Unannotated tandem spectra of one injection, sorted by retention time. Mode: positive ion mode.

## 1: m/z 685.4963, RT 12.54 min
124.0840 17
133.0847 9
166.0966 8
201.9521 11
215.1900 9
219.0209 11
245.1126 8
261.1733 9
322.3246 8
327.2354 10
328.2362 9
339.2826 8
355.0704 12
359.2100 12
375.2494 9
377.2273 9
384.3293 10
416.4078 10
421.3384 8
504.2152 10
515.5167 8
522.5858 8
537.2416 13
617.5109 100
618.3951 9
618.5167 46
619.5162 8
666.5891 8

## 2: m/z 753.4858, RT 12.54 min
133.0928 12
143.0790 10
146.9784 11
163.0063 10
246.1500 12
263.1656 12
286.3293 10
288.1957 10
357.2011 10
484.4305 13
491.4204 12
499.3574 11
511.5752 10
522.6041 10
523.5976 10
538.5923 10
539.5938 11
542.4882 10
616.7897 13
617.5109 100
618.5163 34
619.5183 15
698.7663 11
711.5610 15
738.4869 12
751.4982 12
751.5952 11
751.7153 12

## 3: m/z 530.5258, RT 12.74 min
111.1236 12
117.0702 11
126.0921 9
163.0745 8
177.1093 12
184.8828 9
193.0799 8
210.1258 12
234.1890 11
240.2352 8
253.1057 9
266.9904 10
273.1544 8
292.2282 12
328.2393 15
349.3548 8
383.2267 13
395.2184 10
441.1291 9
469.3287 11
482.5459 9
485.4320 17
488.4825 10
488.5596 10
508.9028 8
527.4309 11
528.5477 12
530.5289 100

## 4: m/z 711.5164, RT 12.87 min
125.0947 12
127.1439 12
135.0033 11
166.1027 12
174.1572 10
175.1344 11
193.0146 10
202.0516 10
203.0500 12
203.1324 15
204.0769 15
204.1252 17
205.1301 11
206.1122 10
207.1384 15
209.1094 13
219.0569 12
261.1709 11
287.1548 11
321.2132 11
349.3491 12
358.2549 12
358.3000 12
402.0384 11
446.1469 12
643.5262 100
644.5242 52
645.5282 18

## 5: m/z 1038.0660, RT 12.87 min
480.8163 2
508.5412 5
525.5924 4
530.5270 100
530.6019 7
531.5311 42
532.5347 12
534.5646 2
535.6411 2

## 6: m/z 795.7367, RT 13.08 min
120.9611 5
164.0080 5
184.0720 9
194.9999 6
196.0840 5
200.9429 5
206.0896 6
216.9189 5
285.1775 6
285.7321 5
286.1825 39
287.1841 11
287.3169 5
288.1966 100
288.2610 6
289.1987 15
290.1642 5
291.2247 5
294.9410 6
342.8669 9
344.9644 6
508.5596 11
509.5435 8
530.5236 5
530.7718 5
601.5204 5
643.3751 5
667.3979 6

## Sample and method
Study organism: Pseudomonas aeruginosa group
Instrument: maXis
Health: cystic fibrosis
Material: sputum culture in artificial CF medium
Setting: pH 5.5
Data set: WinCF pH Experiments
Accession: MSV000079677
